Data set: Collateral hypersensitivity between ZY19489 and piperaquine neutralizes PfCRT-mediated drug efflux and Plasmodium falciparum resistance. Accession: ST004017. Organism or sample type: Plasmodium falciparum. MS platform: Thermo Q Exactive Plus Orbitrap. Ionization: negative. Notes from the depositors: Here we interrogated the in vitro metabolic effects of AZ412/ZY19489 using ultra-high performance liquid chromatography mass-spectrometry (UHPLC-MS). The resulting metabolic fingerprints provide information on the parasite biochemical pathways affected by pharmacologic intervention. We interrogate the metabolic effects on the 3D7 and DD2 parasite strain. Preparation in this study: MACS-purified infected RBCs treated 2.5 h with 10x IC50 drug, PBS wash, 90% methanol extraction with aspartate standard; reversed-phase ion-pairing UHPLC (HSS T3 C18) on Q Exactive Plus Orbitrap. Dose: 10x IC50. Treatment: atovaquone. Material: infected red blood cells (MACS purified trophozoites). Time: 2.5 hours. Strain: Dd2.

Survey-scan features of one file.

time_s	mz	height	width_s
214	87.045	3.7e6	5
215	146.046	3.3e7	6
217	146.046	3.3e7	5
218	315.081	8.4e5	12
219	87.045	3.5e6	3
224	87.045	3.6e6	3
229	87.045	3.8e6	5
233	87.045	4.1e6	8
238	87.045	3.1e6	4
243	132.030	1.1e6	3
247	132.030	4.4e6	5
250	132.030	4.4e6	7
253	87.045	2.7e6	3
257	87.045	3.5e6	3
260	87.045	3.5e6	6
266	87.045	3.5e6	6
272	87.045	3.4e6	3
273	87.045	3.3e6	3
288	121.030	6.9e5	293
294	87.045	4.1e6	5
297	87.045	3.8e6	4
336	195.051	1.0e6	6
364	87.045	3.2e6	3
367	87.045	3.0e6	3
370	87.045	3.1e6	2
371	87.045	3.4e6	3
373	87.045	3.3e6	9
383	164.072	1.6e6	3
384	87.045	2.8e6	3
385	164.072	2.5e6	5
392	87.045	2.3e6	3
396	87.045	2.7e6	3
396	141.017	1.1e6	173
398	141.017	1.1e6	3
398	159.103	1.0e6	51
406	87.045	2.4e6	6
407	87.045	2.3e6	6
409	141.017	1.2e6	9
416	141.017	1.4e6	15
417	87.045	2.3e6	4
424	445.053	1.6e6	7
429	87.045	1.8e6	3
429	141.017	1.6e6	11
431	96.970	8.8e5	2
432	96.970	5.1e6	2
433	96.970	8.2e6	3
434	96.970	1.1e7	2
435	96.970	2.1e7	2
436	196.895	9.6e5	6
438	96.970	4.7e7	4
438	96.970	4.7e7	3
438	196.950	9.1e5	2
439	390.901	8.3e6	9
439	116.929	7.9e5	8
440	96.970	6.3e7	2
440	194.946	5.8e7	9
440	292.923	3.1e7	9
440	176.936	1.4e7	9
440	488.877	2.8e6	9
440	586.854	1.3e6	8
442	96.970	5.8e7	5
442	196.950	8.6e5	5
442	116.929	7.2e5	2
442	140.977	9.3e5	15
443	116.929	7.8e5	5
444	196.895	8.7e5	9
445	96.970	2.6e7	6
446	172.098	1.3e6	5
446	232.119	7.5e5	6
450	87.045	2.5e6	12
451	259.022	2.3e6	5
452	96.970	5.4e6	3
453	87.045	2.2e6	2
454	89.024	1.7e6	11
455	141.017	1.7e6	11
455	226.145	8.2e5	138
457	153.016	1.1e6	11
457	152.019	7.7e5	11
459	134.895	1.1e6	9
460	132.946	1.2e6	15
460	87.045	1.6e6	3
461	96.970	2.1e6	3
462	146.046	8.9e5	5
463	96.970	1.9e6	4
465	289.033	1.1e6	8
465	200.098	2.6e6	13
467	89.024	1.4e6	3
468	256.161	1.3e6	8
470	89.024	1.7e7	2
471	157.025	2.2e6	4
471	87.045	2.2e6	9
471	197.808	2.1e6	14
471	115.021	2.1e6	2
471	195.811	1.6e6	16
472	89.024	3.4e7	2
472	137.023	3.4e6	5
472	136.026	8.4e5	5
472	187.042	5.2e6	4
472	135.027	2.8e6	5
472	186.046	1.4e6	4
472	179.034	7.1e5	6
472	134.031	6.9e5	5
473	89.024	4.2e7	2
475	89.024	4.2e7	5
478	87.045	2.2e6	6
479	171.006	2.9e6	8
479	128.035	2.7e6	3
482	153.016	7.9e5	82
486	141.017	2.0e6	13
491	87.045	2.4e6	13
493	87.045	2.4e6	10
494	89.024	2.7e6	4
501	141.017	2.8e6	4
505	141.017	2.9e6	8
505	87.045	2.8e6	8
505	159.103	1.4e6	130
505	103.040	8.1e5	10
507	157.087	8.3e5	141
507	121.030	7.2e5	104
511	87.045	3.0e6	8
511	89.024	2.3e6	10
516	89.024	2.0e6	4
518	203.083	7.3e5	6
521	306.077	2.8e6	7
525	89.024	1.7e6	7
531	141.017	3.2e6	51
533	89.024	1.6e6	4
535	89.024	1.8e6	4
539	89.024	1.5e6	5
542	87.045	2.7e6	5
542	89.024	1.4e6	5
544	89.024	1.6e6	7
552	89.024	1.5e6	3
553	87.045	3.0e6	3
562	89.024	1.0e6	5
562	326.193	9.1e5	8
562	146.966	9.0e5	7
567	141.017	2.9e6	8
568	87.045	3.2e6	18
569	218.140	8.7e5	100
570	89.024	1.3e6	5
570	155.071	1.2e6	128
570	103.040	7.9e5	61
576	141.017	1.2e6	4
586	141.017	1.3e6	7
592	141.017	1.3e6	3
595	159.103	7.4e5	19
600	662.103	3.8e6	8
612	141.017	1.4e6	18
612	159.103	8.5e5	18
633	159.103	9.0e5	20
637	214.182	8.9e5	20
641	141.017	1.6e6	10
653	141.017	1.6e6	11
662	141.017	1.5e6	2
669	141.017	1.6e6	9
669	214.182	1.0e6	53
672	323.029	8.7e5	7
685	141.017	1.7e6	4
685	159.103	1.0e6	87
685	155.072	9.0e5	123
689	347.040	2.4e6	6
689	362.051	8.4e5	5
697	214.182	8.8e5	32
701	141.017	1.7e6	3
705	141.017	1.6e6	3
706	218.140	8.7e5	92
708	141.017	1.8e6	6
709	158.025	7.1e5	3
710	317.058	2.2e6	6
716	218.140	7.6e5	5
720	218.140	8.0e5	5
721	346.056	1.1e6	7
722	172.098	7.0e5	11
723	141.017	1.7e6	7
723	233.103	2.0e6	18
729	159.103	9.8e5	7
729	172.098	7.9e5	12
729	173.082	7.8e5	10
730	233.103	2.2e6	6
732	117.020	9.4e5	2
735	117.019	4.9e6	2
737	117.019	4.9e6	4
738	141.017	2.1e6	19
740	217.003	1.4e6	13
740	173.082	8.8e5	6
740	172.098	8.3e5	5
744	218.140	1.0e6	27
745	172.098	9.3e5	7
750	141.017	1.8e6	3
750	217.003	1.0e6	6
753	218.140	1.1e6	7
753	172.098	1.1e6	6
755	372.142	7.3e5	6
756	141.056	8.0e5	82
757	218.140	1.1e6	55
757	172.098	1.0e6	6
761	172.098	1.1e6	3
761	332.147	7.0e5	7
769	172.098	1.1e6	15
